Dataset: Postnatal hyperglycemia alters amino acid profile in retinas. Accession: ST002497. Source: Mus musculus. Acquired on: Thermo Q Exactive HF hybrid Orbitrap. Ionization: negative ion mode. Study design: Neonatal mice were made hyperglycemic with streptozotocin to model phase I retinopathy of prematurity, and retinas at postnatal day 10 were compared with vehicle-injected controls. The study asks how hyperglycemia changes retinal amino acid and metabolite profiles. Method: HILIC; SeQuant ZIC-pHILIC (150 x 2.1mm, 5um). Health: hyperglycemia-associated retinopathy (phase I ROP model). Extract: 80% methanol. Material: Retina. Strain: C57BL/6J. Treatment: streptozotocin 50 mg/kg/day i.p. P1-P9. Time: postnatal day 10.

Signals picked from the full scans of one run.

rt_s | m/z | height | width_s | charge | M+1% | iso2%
1016 | 379.991 | 5.6e4 | 25 | - | - | -
1016 | 106.040 | 2.8e4 | 13 | - | - | -
1016 | 365.029 | 2.0e4 | 23 | - | - | -
1017 | 128.526 | 9.4e4 | 6 | - | - | -
1017 | 249.145 | 2.3e4 | 19 | - | - | -
1017 | 368.999 | 2.1e4 | 19 | - | - | -
1017 | 150.521 | 2.0e4 | 7 | - | - | -
1017 | 478.006 | 1.9e4 | 15 | - | - | -
1017 | 135.030 | 1.8e4 | 94 | - | - | -
1017 | 543.534 | 1.7e4 | 18 | - | - | -
1019 | 319.956 | 1.3e5 | 17 | 1 | 11 | -
1019 | 419.987 | 1.3e5 | 14 | 1 | 15 | 4
1019 | 284.041 | 8.4e4 | 14 | 1 | 13 | -
1019 | 93.018 | 4.4e4 | 20 | - | - | -
1019 | 679.078 | 3.0e4 | 14 | - | - | -
1019 | 98.966 | 2.8e4 | 28 | - | - | -
1019 | 140.011 | 2.3e4 | 73 | - | - | -
1019 | 213.064 | 2.2e4 | 13 | - | - | -
1020 | 172.061 | 9.1e4 | 14 | 1 | 9 | -
1020 | 196.061 | 8.3e4 | 14 | 1 | 10 | -
1020 | 137.531 | 5.2e4 | 11 | - | - | -
1020 | 294.993 | 3.6e4 | 25 | - | - | -
1020 | 512.089 | 2.4e4 | 12 | - | - | -
1020 | 258.061 | 2.3e4 | 14 | - | - | -
1022 | 358.009 | 1.2e5 | 18 | 1 | 10 | -
1022 | 128.526 | 1.1e5 | 8 | - | - | -
1022 | 146.045 | 1.0e5 | 15 | 1 | 5 | 4
1022 | 128.034 | 6.7e4 | 22 | - | - | -
1022 | 424.036 | 6.1e4 | 18 | 1 | 15 | -
1022 | 502.013 | 3.4e4 | 17 | - | - | -
1022 | 191.067 | 2.8e4 | 15 | - | - | -
1022 | 707.079 | 2.5e4 | 19 | 1 | 30 | -
1022 | 91.036 | 1.9e4 | 16 | - | - | -
1022 | 521.552 | 1.8e4 | 15 | 2 | 37 | -
1022 | 423.039 | 1.8e4 | 15 | - | - | -
1022 | 362.018 | 1.7e4 | 17 | - | - | -
1023 | 685.096 | 6.3e4 | 17 | 1 | 29 | -
1023 | 398.039 | 3.8e4 | 14 | - | - | -
1023 | 173.008 | 3.2e4 | 22 | - | - | -
1023 | 701.061 | 2.9e4 | 14 | 1 | 22 | -
